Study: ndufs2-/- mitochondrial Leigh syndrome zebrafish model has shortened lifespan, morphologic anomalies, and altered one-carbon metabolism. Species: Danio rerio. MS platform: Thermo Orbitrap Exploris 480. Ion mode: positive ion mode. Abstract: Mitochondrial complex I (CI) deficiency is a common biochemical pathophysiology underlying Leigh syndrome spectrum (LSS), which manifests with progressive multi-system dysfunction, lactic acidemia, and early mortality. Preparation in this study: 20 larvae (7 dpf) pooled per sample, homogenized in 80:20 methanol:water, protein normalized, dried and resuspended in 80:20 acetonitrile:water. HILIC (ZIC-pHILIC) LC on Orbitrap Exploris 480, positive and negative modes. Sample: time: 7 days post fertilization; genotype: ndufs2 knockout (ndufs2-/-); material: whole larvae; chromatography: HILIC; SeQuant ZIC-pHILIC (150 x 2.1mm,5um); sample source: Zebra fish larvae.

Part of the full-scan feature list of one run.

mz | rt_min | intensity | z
225.135 | 6.91 | 1.4e5 | -
152.038 | 6.93 | 1.3e5 | -
369.214 | 6.93 | 1.1e5 | -
260.040 | 6.96 | 9.8e5 | 1
276.014 | 6.96 | 8.9e5 | 1
192.087 | 6.96 | 6.4e5 | 1
161.092 | 6.96 | 2.9e5 | -
173.092 | 6.96 | 2.4e5 | -
297.996 | 6.96 | 1.7e5 | -
178.036 | 6.96 | 1.7e5 | -
435.209 | 6.96 | 1.3e5 | -
96.922 | 6.96 | 8.6e4 | -
224.042 | 6.98 | 9.2e5 | 1
104.107 | 6.98 | 8.3e5 | -
127.050 | 6.98 | 3.7e5 | -
282.022 | 6.98 | 2.4e5 | -
230.114 | 6.98 | 1.3e5 | -
296.111 | 6.98 | 9.9e4 | -
207.999 | 6.98 | 9.5e4 | -
208.044 | 6.98 | 9.5e4 | -
290.088 | 7.00 | 1.6e5 | -
214.065 | 7.00 | 1.5e5 | -
367.095 | 7.00 | 8.0e4 | -
178.108 | 7.03 | 1.2e5 | -
147.077 | 7.05 | 2.5e5 | -
194.103 | 7.05 | 2.0e5 | -
207.098 | 7.05 | 1.1e5 | -
281.114 | 7.05 | 8.1e4 | -
175.108 | 7.08 | 1.5e6 | 1
176.165 | 7.08 | 9.1e5 | -
197.090 | 7.08 | 3.6e5 | -
213.064 | 7.08 | 2.6e5 | -
274.188 | 7.08 | 1.6e5 | -
203.103 | 7.08 | 1.3e5 | -
233.161 | 7.08 | 1.1e5 | -
318.167 | 7.08 | 1.1e5 | -
117.066 | 7.08 | 1.0e5 | -
356.230 | 7.08 | 1.0e5 | -
298.053 | 7.10 | 1.7e6 | 1
357.214 | 7.10 | 4.9e5 | 1
345.214 | 7.10 | 4.3e5 | -
148.097 | 7.10 | 3.2e5 | -
457.113 | 7.10 | 1.6e5 | -
315.030 | 7.10 | 1.5e5 | -
236.074 | 7.10 | 1.2e5 | -
304.151 | 7.10 | 1.1e5 | -
234.109 | 7.10 | 1.0e5 | -
311.122 | 7.10 | 1.0e5 | -
218.114 | 7.10 | 1.0e5 | -
274.116 | 7.10 | 9.5e4 | -
510.073 | 7.10 | 9.5e4 | -
818.640 | 7.10 | 8.7e4 | -
343.137 | 7.12 | 1.2e6 | 1
176.128 | 7.12 | 9.9e5 | -
236.082 | 7.12 | 3.5e5 | -
113.035 | 7.12 | 3.0e5 | -
406.133 | 7.12 | 2.6e5 | -
422.107 | 7.12 | 2.5e5 | -
219.036 | 7.12 | 2.1e5 | -
213.124 | 7.12 | 2.0e5 | -
292.050 | 7.12 | 1.9e5 | -
472.105 | 7.12 | 1.8e5 | -
243.109 | 7.12 | 1.8e5 | -
235.010 | 7.12 | 1.8e5 | -
747.180 | 7.12 | 1.7e5 | -
236.072 | 7.12 | 1.5e5 | -
336.080 | 7.12 | 1.3e5 | -
725.186 | 7.12 | 1.2e5 | -
174.092 | 7.12 | 1.2e5 | -
140.986 | 7.12 | 1.0e5 | -
398.204 | 7.12 | 1.0e5 | -
537.138 | 7.12 | 1.0e5 | -
345.225 | 7.12 | 9.3e4 | -
568.112 | 7.12 | 8.6e4 | -
274.140 | 7.15 | 7.9e5 | -
197.054 | 7.15 | 5.1e5 | -
380.045 | 7.15 | 4.8e5 | -
293.042 | 7.15 | 3.6e5 | -
213.028 | 7.15 | 3.5e5 | -
312.142 | 7.15 | 2.9e5 | -
290.137 | 7.15 | 2.3e5 | -
175.072 | 7.15 | 2.1e5 | -
195.123 | 7.15 | 1.9e5 | -
159.077 | 7.15 | 1.9e5 | -
183.044 | 7.15 | 1.8e5 | -
84.044 | 7.15 | 1.7e5 | -
804.203 | 7.15 | 1.6e5 | -
472.117 | 7.15 | 1.4e5 | -
166.073 | 7.15 | 1.2e5 | -
559.120 | 7.15 | 9.7e4 | -
435.163 | 7.15 | 9.6e4 | -
271.115 | 7.15 | 9.2e4 | -
545.117 | 7.15 | 9.1e4 | -
1057.298 | 7.15 | 8.7e4 | -
193.060 | 7.15 | 8.6e4 | -
243.134 | 7.15 | 8.5e4 | -
192.052 | 7.17 | 1.5e6 | -
551.134 | 7.17 | 1.3e6 | 1
357.152 | 7.17 | 1.0e6 | 1
115.050 | 7.17 | 9.1e5 | -
255.086 | 7.17 | 9.0e5 | 1
529.140 | 7.17 | 7.6e5 | 1
237.075 | 7.17 | 7.2e5 | 1
385.130 | 7.17 | 7.0e5 | 1
208.083 | 7.17 | 6.1e5 | -
204.123 | 7.17 | 4.7e5 | -
277.068 | 7.17 | 4.2e5 | -
396.019 | 7.17 | 3.7e5 | -
200.049 | 7.17 | 2.9e5 | -
450.123 | 7.17 | 2.9e5 | -
177.087 | 7.17 | 2.6e5 | -
218.068 | 7.17 | 2.6e5 | -
229.119 | 7.17 | 2.6e5 | -
158.045 | 7.17 | 2.2e5 | -
804.215 | 7.17 | 2.0e5 | -
343.162 | 7.17 | 1.9e5 | -
273.109 | 7.17 | 1.8e5 | -
379.048 | 7.17 | 1.7e5 | -
530.143 | 7.17 | 1.7e5 | -
290.160 | 7.17 | 1.6e5 | -
195.065 | 7.17 | 1.6e5 | -
165.055 | 7.17 | 1.4e5 | -
102.055 | 7.17 | 1.2e5 | -
294.145 | 7.17 | 1.1e5 | -
174.088 | 7.17 | 1.1e5 | -
466.100 | 7.17 | 1.1e5 | -
204.045 | 7.17 | 8.8e4 | -
343.235 | 7.19 | 1.2e6 | 1
340.198 | 7.19 | 9.4e5 | 1
233.107 | 7.19 | 6.9e5 | -
350.102 | 7.19 | 5.9e5 | -
567.108 | 7.19 | 5.5e5 | -
284.134 | 7.19 | 5.5e5 | -
198.089 | 7.19 | 2.8e5 | -
371.114 | 7.19 | 1.9e5 | -
263.161 | 7.19 | 1.8e5 | -
246.182 | 7.19 | 1.7e5 | -
162.043 | 7.19 | 1.6e5 | -
487.159 | 7.19 | 1.2e5 | -
461.130 | 7.19 | 1.1e5 | -
281.125 | 7.19 | 1.1e5 | -
211.060 | 7.19 | 1.0e5 | -
188.036 | 7.19 | 9.3e4 | -
314.027 | 7.22 | 1.6e6 | -
786.165 | 7.22 | 1.4e6 | 1
166.053 | 7.22 | 1.1e6 | -
132.077 | 7.22 | 8.6e5 | -
441.156 | 7.22 | 3.6e5 | -
150.113 | 7.22 | 2.8e5 | -
808.147 | 7.22 | 2.7e5 | -
589.090 | 7.22 | 2.5e5 | -
236.074 | 7.22 | 2.4e5 | -
458.225 | 7.22 | 2.4e5 | -
244.130 | 7.22 | 2.3e5 | -
573.116 | 7.22 | 1.9e5 | -
244.075 | 7.22 | 1.8e5 | -
270.149 | 7.22 | 1.7e5 | -
230.103 | 7.22 | 1.4e5 | -
494.099 | 7.22 | 1.3e5 | -
208.118 | 7.22 | 1.3e5 | -
372.084 | 7.22 | 1.2e5 | -
316.025 | 7.22 | 1.0e5 | -
202.038 | 7.22 | 9.8e4 | -
99.055 | 7.22 | 9.4e4 | -
263.074 | 7.22 | 9.0e4 | -
842.172 | 7.22 | 8.9e4 | -
826.198 | 7.22 | 8.6e4 | -
421.105 | 7.24 | 6.2e5 | -
405.131 | 7.24 | 5.9e5 | -
252.073 | 7.24 | 2.4e5 | -
247.140 | 7.24 | 2.1e5 | -
128.071 | 7.24 | 1.7e5 | -
605.064 | 7.24 | 1.6e5 | -
151.076 | 7.24 | 1.5e5 | -
174.076 | 7.24 | 1.3e5 | -
147.022 | 7.24 | 1.3e5 | -
132.066 | 7.27 | 1.7e6 | -
383.149 | 7.27 | 8.3e5 | -
250.145 | 7.27 | 8.0e5 | -
268.133 | 7.27 | 3.9e5 | -
330.001 | 7.27 | 3.6e5 | -
382.152 | 7.27 | 3.3e5 | -
117.114 | 7.27 | 2.3e5 | -
177.168 | 7.27 | 9.3e4 | -
247.129 | 7.29 | 9.8e5 | -
273.123 | 7.29 | 8.4e5 | -
289.097 | 7.29 | 7.2e5 | -
144.064 | 7.29 | 3.6e5 | -
303.167 | 7.29 | 3.4e5 | -
210.134 | 7.29 | 2.8e5 | -
331.154 | 7.29 | 1.3e5 | -
176.041 | 7.31 | 5.4e5 | -
230.090 | 7.31 | 4.8e5 | -
156.041 | 7.31 | 4.0e5 | -
162.076 | 7.31 | 3.4e5 | -
374.174 | 7.31 | 3.3e5 | -
186.100 | 7.31 | 2.4e5 | -
245.118 | 7.34 | 1.2e6 | 1
231.146 | 7.34 | 1.1e6 | -
246.111 | 7.34 | 9.4e5 | -
